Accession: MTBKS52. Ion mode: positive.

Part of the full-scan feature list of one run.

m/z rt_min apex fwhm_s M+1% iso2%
111.523 7.63 2.2e1 13 - -
113.969 7.64 5.0e1 12 - -
185.985 7.64 1.0e1 3 - -
141.964 7.64 6.9e1 5 - -
169.979 7.66 1.9e1 4 - -
128.961 7.68 4.3e1 8 - -
139.023 7.68 1.1e1 4 - -
155.976 7.68 5.1e0 4 - -
180.171 7.69 1.8e1 4 - -
161.138 7.69 8.6e1 5 - -
112.019 7.69 7.1e1 6 - -
258.889 7.70 1.7e1 4 - -
139.976 7.70 9.3e0 5 - -
113.964 7.71 4.6e1 8 - -
128.954 7.71 3.9e1 6 - -
143.966 7.71 1.9e1 4 - -
101.071 7.71 1.0e1 6 - -
100.023 7.71 6.1e0 4 - -
279.089 7.72 7.6e1 4 - -
236.943 7.72 1.7e1 4 - -
130.011 7.73 1.8e1 5 - -
141.964 7.75 6.5e1 6 - -
100.012 7.76 7.0e0 4 - -
112.016 7.77 9.1e1 13 - -
258.873 7.77 1.0e1 3 - -
171.987 7.79 2.5e1 6 - -
115.973 7.79 1.0e1 4 - -
158.005 7.80 2.8e1 6 - -
126.975 7.80 8.1e0 3 - -
201.017 7.81 1.8e1 5 - -
113.019 7.82 1.3e1 4 - -
128.957 7.83 5.3e1 9 - -
100.514 7.85 2.8e1 6 - -
246.913 7.85 3.0e0 4 - -
111.983 7.86 1.6e1 3 - -
282.902 7.86 9.0e0 5 - -
147.959 7.86 8.5e0 4 - -
125.977 7.86 1.3e1 4 - -
112.017 7.89 6.8e1 5 - -
113.967 7.91 5.5e1 17 - -
201.009 7.91 2.1e1 3 - -
111.516 7.92 2.0e1 8 - -
142.985 7.92 1.3e1 2 - -
141.959 7.93 6.0e1 5 - -
156.971 7.94 2.4e1 5 - -
101.509 7.94 7.1e0 6 - -
607.297 7.96 6.4e1 5 - -
639.249 7.96 5.2e1 3 - -
115.966 7.97 1.4e1 6 - -
100.008 7.97 1.0e1 2 - -
548.299 7.97 6.1e0 3 - -
100.512 7.97 2.4e1 4 - -
112.019 8.00 7.7e1 6 - -
159.968 8.00 3.1e1 5 - -
529.304 8.00 5.1e0 5 - -
143.961 8.03 2.3e1 7 - -
885.187 8.03 5.1e0 6 - -
147.048 8.04 9.1e0 5 - -
111.980 8.05 1.7e1 9 - -
176.975 8.06 1.3e1 4 - -
156.976 8.07 2.9e1 2 - -
101.050 8.07 1.1e1 4 - -
102.009 8.08 8.6e0 9 - -
102.021 8.08 1.8e1 4 - -
131.989 8.09 6.0e0 4 - -
112.016 8.10 8.0e1 6 - -
128.955 8.11 4.8e1 4 - -
182.983 8.11 4.8e1 9 - -
126.963 8.12 9.0e0 4 - -
112.960 8.13 8.1e0 5 - -
158.001 8.13 2.4e1 3 - -
112.020 8.14 7.1e1 3 - -
142.961 8.14 4.1e0 5 - -
113.025 8.15 1.8e1 5 - -
113.967 8.16 5.4e1 7 - -
145.952 8.16 1.9e1 4 - -
115.971 8.16 1.0e1 6 - -
141.964 8.17 6.4e1 7 - -
101.065 8.17 1.1e1 4 - -
210.937 8.17 5.1e0 5 - -
102.011 8.18 9.5e0 8 - -
142.990 8.19 7.1e0 4 - -
169.980 8.19 1.9e1 5 - -
171.999 8.20 3.6e1 8 - -
130.005 8.20 1.3e1 5 - -
176.969 8.21 1.6e1 5 - -
147.924 8.21 4.8e0 3 - -
143.966 8.23 1.6e1 4 - -
186.000 8.23 1.2e1 3 - -
113.016 8.24 1.2e1 5 - -
112.514 8.24 1.1e1 5 - -
144.979 8.24 7.1e0 4 - -
275.881 8.24 7.1e0 3 - -
131.971 8.24 6.6e0 6 - -
165.989 8.26 1.1e1 6 - -
201.014 8.27 1.6e1 3 - -
139.988 8.29 1.9e1 5 - -
141.002 8.29 1.4e1 3 - -
114.970 8.30 1.1e1 7 - -
159.967 8.32 3.8e1 6 - -
